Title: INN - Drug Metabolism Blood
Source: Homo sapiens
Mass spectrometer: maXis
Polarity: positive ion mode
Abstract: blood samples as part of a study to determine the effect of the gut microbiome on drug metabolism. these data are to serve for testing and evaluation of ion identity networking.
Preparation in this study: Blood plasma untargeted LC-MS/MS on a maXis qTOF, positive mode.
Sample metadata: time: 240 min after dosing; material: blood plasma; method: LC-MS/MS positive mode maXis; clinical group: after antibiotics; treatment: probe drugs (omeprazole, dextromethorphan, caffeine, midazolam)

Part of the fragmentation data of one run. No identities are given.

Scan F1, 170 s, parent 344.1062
149.0725 = 101
151.1025 = 223
152.1006 = 50
161.0769 = 54
168.1025 = 103
180.0494 = 143
198.0607 = 192
236.9832 = 52
329.1098 = 53
344.1083 = 1000

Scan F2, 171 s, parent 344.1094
139.0771 = 54
151.1006 = 130
152.1023 = 91
169.1052 = 66
180.0525 = 125
198.0625 = 290
254.1762 = 72
258.8174 = 54
296.1076 = 62
344.1079 = 1000

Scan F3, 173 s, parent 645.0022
173.9398 = 628
329.0979 = 652
406.8845 = 954
439.1850 = 1000
455.8670 = 768
505.8999 = 977
551.8287 = 837
591.2917 = 744
596.9326 = 675
598.8069 = 721

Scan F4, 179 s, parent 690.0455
173.1300 = 1000
183.1528 = 269
201.1216 = 317
202.1293 = 210
217.1314 = 201
226.1197 = 227
245.1284 = 223
455.2329 = 201
656.5325 = 191
657.3550 = 184

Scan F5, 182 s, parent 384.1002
172.0258 = 126
205.0714 = 145
217.0070 = 201
218.0149 = 148
230.1050 = 94
269.0977 = 101
284.9472 = 110
295.1703 = 157
339.1557 = 94
384.1053 = 1000

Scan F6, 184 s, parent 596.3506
285.1619 = 112
343.1687 = 296
344.1726 = 823
345.1753 = 260
468.2463 = 250
469.2652 = 137
470.2646 = 402
593.3323 = 1000
594.3391 = 558
596.3550 = 260

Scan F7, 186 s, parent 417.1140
113.1012 = 62
181.0815 = 62
182.0867 = 62
228.0346 = 856
246.0441 = 976
247.0489 = 297
248.0516 = 69
250.0350 = 70
264.0545 = 614
417.1155 = 1000

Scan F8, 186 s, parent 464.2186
203.0707 = 44
259.1523 = 38
271.1379 = 38
288.1607 = 145
297.1234 = 217
298.1275 = 95
331.1090 = 47
351.3793 = 46
461.7995 = 41
464.2177 = 1000

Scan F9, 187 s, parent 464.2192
211.1553 = 59
252.1559 = 65
252.8632 = 51
254.1941 = 55
297.1282 = 207
306.0216 = 49
331.1761 = 70
332.1428 = 65
345.1677 = 62
464.2212 = 1000

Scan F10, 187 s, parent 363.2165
121.0639 = 337
150.0937 = 204
151.0926 = 173
166.0906 = 194
168.1015 = 231
169.1069 = 177
214.0625 = 194
298.1574 = 225
327.2150 = 184
363.2216 = 1000

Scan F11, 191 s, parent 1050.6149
86.0962 = 332
138.0551 = 692
167.0347 = 329
168.0708 = 318
186.0756 = 318
204.0893 = 1000
274.0936 = 897
275.0944 = 395
292.1074 = 676
366.1451 = 584

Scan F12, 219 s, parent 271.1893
155.0673 = 33
156.0135 = 62
159.1217 = 79
163.1165 = 53
243.0332 = 33
253.1909 = 45
255.1625 = 69
256.2681 = 45
271.1897 = 1000
